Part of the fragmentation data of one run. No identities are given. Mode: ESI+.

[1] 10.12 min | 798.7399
strong (>30%): 798.7322
medium (5-30%): 524.4684 523.4701 580.5261 552.4971 521.4624 525.4626 581.5303 497.4501 495.4442

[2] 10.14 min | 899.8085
strong (>30%): 882.7587 602.5186 600.5005 601.5111 603.5233 599.4966 604.5276
medium (5-30%): 577.5137 598.4920 576.5089

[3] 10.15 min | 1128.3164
strong (>30%): 1128.3145
medium (5-30%): 429.0882 355.0698 281.0511
weak (<5%): 503.1057 1111.2887 221.0845 341.0180 295.1018 415.0359

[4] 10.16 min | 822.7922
strong (>30%): 549.4802 577.5105 548.4760 524.4760 525.4785 576.5070 523.4675 522.4602
medium (5-30%): 551.4946 547.4724

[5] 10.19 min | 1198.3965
strong (>30%): 1198.3932 88.1135
medium (5-30%): 808.7474 928.7469 872.7930
weak (<5%): 429.4098

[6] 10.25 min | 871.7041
strong (>30%): 575.5051 599.5039 855.7352 598.4909 573.4890
medium (5-30%): 577.5215 601.5171 574.4950 550.4985 854.7538

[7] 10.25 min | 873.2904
strong (>30%): 575.5050 599.5049 576.5082 600.5092 856.7493 573.4900
medium (5-30%): 574.4936 577.5204 578.5236 855.7475

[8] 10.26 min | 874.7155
strong (>30%): 577.5112 576.5074 601.5114 857.7514 600.5079 575.5003 574.4930 579.5266
medium (5-30%): 578.5233 599.5047

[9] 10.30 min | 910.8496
strong (>30%): 589.5200 892.8482 893.7601
medium (5-30%): 611.5070 623.5037 577.5170 613.5216 625.5201 637.5195 591.5378

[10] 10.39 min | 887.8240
strong (>30%): 590.5236 600.5087 870.7648 588.5059 589.5214 602.5231 592.5379
medium (5-30%): 599.5029 869.8487 587.5068

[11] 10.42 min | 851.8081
strong (>30%): 577.5110 578.5165 553.5103 576.5078 552.5051 554.5104 551.4958
medium (5-30%): 579.5287 580.5310 550.4913

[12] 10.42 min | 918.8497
strong (>30%): 613.8929 614.8969 918.8493
medium (5-30%): 612.8864 615.9004 88.1130
weak (<5%): 916.4303 575.5029 601.5185

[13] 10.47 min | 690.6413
strong (>30%): 370.3558 371.3597 369.3528
weak (<5%): 673.5788 161.1335 135.1151 243.2116 147.1184 244.2152 287.2722

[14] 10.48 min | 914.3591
strong (>30%): 610.8732 609.8662 611.8798 612.8850
medium (5-30%): 613.8882 608.8577 896.8688 603.5352
weak (<5%): 601.5203 627.5327

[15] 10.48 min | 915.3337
strong (>30%): 915.3356 611.8814 610.8737
medium (5-30%): 612.8865 613.8897
weak (<5%): 609.8632 614.8961 896.8758 912.4191

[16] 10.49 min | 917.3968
strong (>30%): 612.8868 613.8939
medium (5-30%): 611.8810 614.8971
weak (<5%): 914.4236

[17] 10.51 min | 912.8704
strong (>30%): 591.5353 894.8652
medium (5-30%): 895.7707 625.5167 613.5153 614.6264 287.2379 611.5039 565.5219 639.5369

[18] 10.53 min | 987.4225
strong (>30%): 905.7542 987.4366 829.7294
medium (5-30%): 927.7297 88.1133
weak (<5%): 102.1292 929.7500 882.8662 116.1457 905.6921

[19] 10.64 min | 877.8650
strong (>30%): 578.5219 604.5385 577.5185 603.5350 576.5078 580.5374
medium (5-30%): 575.5045 579.5343 860.7807 606.5512

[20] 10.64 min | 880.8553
strong (>30%): 580.5317 579.5250 606.5452 581.5341 607.5499 578.5201 605.5405
medium (5-30%): 604.5394 577.5180 582.5485

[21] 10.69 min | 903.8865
strong (>30%): 604.5371 603.5343 602.5226 606.5533 601.5192 605.5508
medium (5-30%): 886.7959 630.5552 578.5234
weak (<5%): 629.5520

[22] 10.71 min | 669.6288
strong (>30%): 371.3604 370.3570 669.6318 372.3636
medium (5-30%): 369.3518
weak (<5%): 162.1352 161.1322 148.1198 147.1175 244.2130

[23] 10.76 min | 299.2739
strong (>30%): 187.0009 130.9379 299.2755 243.0672
medium (5-30%): 147.1215 96.9494 102.1279 88.1088 103.1302 155.0410

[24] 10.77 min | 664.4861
strong (>30%): 369.3499
medium (5-30%): 552.3182 577.4273 647.4393 608.3761 563.4121 552.3544 369.3789 629.5203 608.3997

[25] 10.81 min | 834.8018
strong (>30%): 561.5238 537.5250
medium (5-30%): 774.5757 563.5401 575.5098 589.5463 535.5085 369.3567 345.2129 577.5256

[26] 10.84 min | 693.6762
strong (>30%): 370.3567 369.3529
weak (<5%): 161.1320 147.1162 243.2100 135.1165 175.1476 676.6144 259.2429 244.2146

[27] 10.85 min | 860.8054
strong (>30%): 860.7959 587.5339
medium (5-30%): 561.5199 563.5291 563.5521 843.7772 575.5071 589.5420 565.5749 589.5628

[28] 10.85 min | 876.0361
strong (>30%): 576.5083 602.5221 578.5200 601.5190 577.5231
medium (5-30%): 575.5010 858.7814 603.5535 603.5302 575.5181

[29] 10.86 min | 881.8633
strong (>30%): 608.5634 607.5587 580.5317 579.5273 581.5419 582.5432 578.5219 606.5495
medium (5-30%): 552.5058 551.5027

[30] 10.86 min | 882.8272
strong (>30%): 882.8307
medium (5-30%): 608.5662 609.5681 581.5361 580.5343 582.5428 607.5579 579.5251 552.5097
weak (<5%): 553.5107

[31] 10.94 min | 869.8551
strong (>30%): 581.5417 582.5449 580.5388
medium (5-30%): 579.5345
weak (<5%): 867.0535

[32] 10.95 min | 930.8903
strong (>30%): 631.5647 633.5778 629.5472 601.5163 603.5329
medium (5-30%): 657.5794 913.8241 607.5644 635.5961 573.4863

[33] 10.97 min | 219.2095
strong (>30%): 98.9758 159.0326
medium (5-30%): 158.9955 219.2120 54.9884
weak (<5%): 203.1415 107.0855 79.0571 71.9534 121.0996

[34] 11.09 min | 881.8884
strong (>30%): 580.5377 608.5693 579.5338
medium (5-30%): 607.5651 552.5060
weak (<5%): 551.5020 636.6008 594.5521 524.4749 664.6298

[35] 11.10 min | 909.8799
strong (>30%): 608.5651 607.5570 580.5374 636.5988 609.5701 579.5329
medium (5-30%): 606.5561 610.5724 635.5884 605.5507

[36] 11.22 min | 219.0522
strong (>30%): 98.9767 159.0320
medium (5-30%): 159.0003 54.9879
weak (<5%): 203.1427 158.9728 200.9265 99.0013 79.0581 56.9638

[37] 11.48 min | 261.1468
strong (>30%): 98.9762 140.0022 242.9709
medium (5-30%): 159.0307 99.9786 201.0618 160.0019 160.0384 158.9928 160.0285

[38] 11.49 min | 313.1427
strong (>30%): 149.0224 91.0557 313.1454
medium (5-30%): 205.0845 269.0327 105.0288 269.0515 187.0289 254.1454 296.1961

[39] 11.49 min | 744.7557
strong (>30%): 744.7607 727.7342 447.4970
medium (5-30%): 464.5226 615.5912 279.2334 97.1034 298.2772
weak (<5%): 543.5919 125.1337

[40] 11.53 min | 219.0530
strong (>30%): 98.9760
medium (5-30%): 159.0330 158.9959 54.9884
weak (<5%): 200.9267 71.9526 203.1426 177.9787

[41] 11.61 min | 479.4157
strong (>30%): 88.1130
medium (5-30%): 89.1163
weak (<5%): 413.2658

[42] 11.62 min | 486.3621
strong (>30%): 88.1129
medium (5-30%): 102.1265 399.2314

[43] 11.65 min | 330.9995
strong (>30%): 98.9847 149.0206 176.9882 314.1425
medium (5-30%): 252.9856 80.9743 150.0402 253.0035 248.9731 235.0255

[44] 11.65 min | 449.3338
strong (>30%): 59.0632
medium (5-30%): 366.1757 102.1245 366.2196

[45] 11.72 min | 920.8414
strong (>30%): 623.5758 920.8452
medium (5-30%): 647.5776
weak (<5%): 369.3526 367.3369 621.6047 473.4364 257.2274 541.4966 903.8716

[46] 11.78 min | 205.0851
strong (>30%): 170.9671 163.9688 187.9935 128.9567 169.9655 127.9573 186.9925
medium (5-30%): 119.9779 122.9416 84.9952

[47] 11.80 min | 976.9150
strong (>30%): 976.9286
medium (5-30%): 677.6455 703.6628 577.5189 675.6297 605.5475
weak (<5%): 591.5409 705.6735 689.6426 549.4883

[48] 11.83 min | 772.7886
strong (>30%): 772.7941 755.7657 475.5258
medium (5-30%): 492.5492
weak (<5%): 571.6161 279.2317 643.6420 298.2729 97.1009 111.1179

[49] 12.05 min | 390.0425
strong (>30%): 304.9697 346.0284 329.9550 294.9189 355.0729
medium (5-30%): 312.9334 107.9651 348.9861 264.0212 329.8521

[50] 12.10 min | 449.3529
strong (>30%): 59.0630
weak (<5%): 366.2174 366.1769

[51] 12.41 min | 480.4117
strong (>30%): 88.1131 89.1164
weak (<5%): 90.1194 463.3741 372.9759 414.2731

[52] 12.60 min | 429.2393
strong (>30%): 429.2418
medium (5-30%): 368.9737 165.0924
weak (<5%): 368.9385 325.0115 295.1944 346.9752 102.1310 346.9930 383.3191

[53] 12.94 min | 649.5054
strong (>30%): 562.4008 649.4973
medium (5-30%): 88.1129
weak (<5%): 562.4557

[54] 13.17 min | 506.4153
strong (>30%): 116.1436 506.4187
medium (5-30%): 88.1133
weak (<5%): 102.1264 74.0977

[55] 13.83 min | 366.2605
strong (>30%): 279.0943 88.1130
medium (5-30%): 366.2553 201.0447 223.1076 349.2895
weak (<5%): 282.1856 331.2708 181.0617 263.0208

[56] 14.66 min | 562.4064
strong (>30%): 562.4020 88.1132
weak (<5%): 502.1169 414.2788

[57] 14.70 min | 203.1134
strong (>30%): 82.9990 143.0550 101.0094 203.1109
medium (5-30%): 101.9504 102.1287 102.0929 143.0187 142.9779 125.0302

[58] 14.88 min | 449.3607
strong (>30%): 59.0631
weak (<5%): 366.2276 102.1304 350.3525

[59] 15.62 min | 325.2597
strong (>30%): 264.9872 88.1133 222.9770
medium (5-30%): 223.1073 325.2551 224.1140 266.9864 208.1721 84.0829 127.0847

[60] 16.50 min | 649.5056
strong (>30%): 562.4023 649.5022
medium (5-30%): 88.1129
weak (<5%): 413.2653

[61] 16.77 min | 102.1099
strong (>30%): 60.0477 60.0841
medium (5-30%): 58.0683 74.0979
weak (<5%): 72.0830 57.0731 53.0056 59.9004

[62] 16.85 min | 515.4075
strong (>30%): 515.4134
medium (5-30%): 329.2149 143.0169 455.2188 414.2726 437.2226 413.2723 88.1136
weak (<5%): 102.1272 55.0231

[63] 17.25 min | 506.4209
strong (>30%): 116.1437 506.4228
medium (5-30%): 88.1124
weak (<5%): 102.1285 446.2492

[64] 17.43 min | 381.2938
strong (>30%): 381.2994 260.9572
medium (5-30%): 200.9716 261.0309 320.9411 102.1283
weak (<5%): 321.0144 298.9525 88.1136 216.9871

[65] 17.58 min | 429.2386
strong (>30%): 429.2412
medium (5-30%): 368.9795 346.9807
weak (<5%): 102.1295 88.1122 368.9048 264.9544 308.9554 103.1306 341.0181

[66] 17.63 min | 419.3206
strong (>30%): 419.3150 149.0236 298.9498
medium (5-30%): 275.1642 71.0876 293.1763 257.0005 127.1498 85.1026 340.9348

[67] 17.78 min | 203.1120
strong (>30%): 82.9989 143.0554 101.0087
medium (5-30%): 203.1132 143.0180 101.9496 161.9663 102.0904
weak (<5%): 111.0029 102.9541

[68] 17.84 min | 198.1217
strong (>30%): 198.1231 114.0295 156.0775
medium (5-30%): 127.0857 98.9749
weak (<5%): 85.0407 77.0430 96.9959 84.0876 105.0328

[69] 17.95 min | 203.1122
strong (>30%): 82.9994 143.0556 101.0092
medium (5-30%): 203.1154 143.0191
weak (<5%): 98.9742 111.0025 142.9748 162.0123 102.0888

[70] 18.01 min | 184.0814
strong (>30%): 82.9998 101.0097 143.0524 124.0251 184.0824
medium (5-30%): 101.1059 167.0961 161.0686 149.0484 125.1037

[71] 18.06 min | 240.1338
strong (>30%): 240.1351 127.0867 85.0412
medium (5-30%): 198.0887 149.0217
weak (<5%): 180.9781 84.0812 177.0534 198.1272 223.1042

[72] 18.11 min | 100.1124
strong (>30%): 55.0575 100.1141 83.0876
medium (5-30%): 58.0673
weak (<5%): 53.0392 53.0460 58.0775 77.0522 55.0778

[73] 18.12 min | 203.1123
strong (>30%): 82.9986 101.0086 143.0546 203.1125
medium (5-30%): 143.0166 142.9761 111.0052 101.9572
weak (<5%): 161.0970 102.0908

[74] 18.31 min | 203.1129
strong (>30%): 82.9994 143.0561 101.0097
medium (5-30%): 203.1112 143.0197 101.9535 111.0047 161.0675 162.0088 102.0928

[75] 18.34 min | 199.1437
strong (>30%): 157.9730 199.1456 98.9636
medium (5-30%): 98.9749 157.0957 180.9751 113.9832 116.9500 158.0095 57.9400

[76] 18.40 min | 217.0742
strong (>30%): 98.9764 157.0177
medium (5-30%): 114.9173 155.0699 54.9884
weak (<5%): 139.0062 158.9407 71.9535 158.0130 175.9805

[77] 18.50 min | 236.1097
strong (>30%): 159.0642 236.1136
medium (5-30%): 219.1123 158.0118 194.1259 113.0583 176.0749 98.9765 98.9873 175.9775

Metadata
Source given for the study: Homo sapiens
Study: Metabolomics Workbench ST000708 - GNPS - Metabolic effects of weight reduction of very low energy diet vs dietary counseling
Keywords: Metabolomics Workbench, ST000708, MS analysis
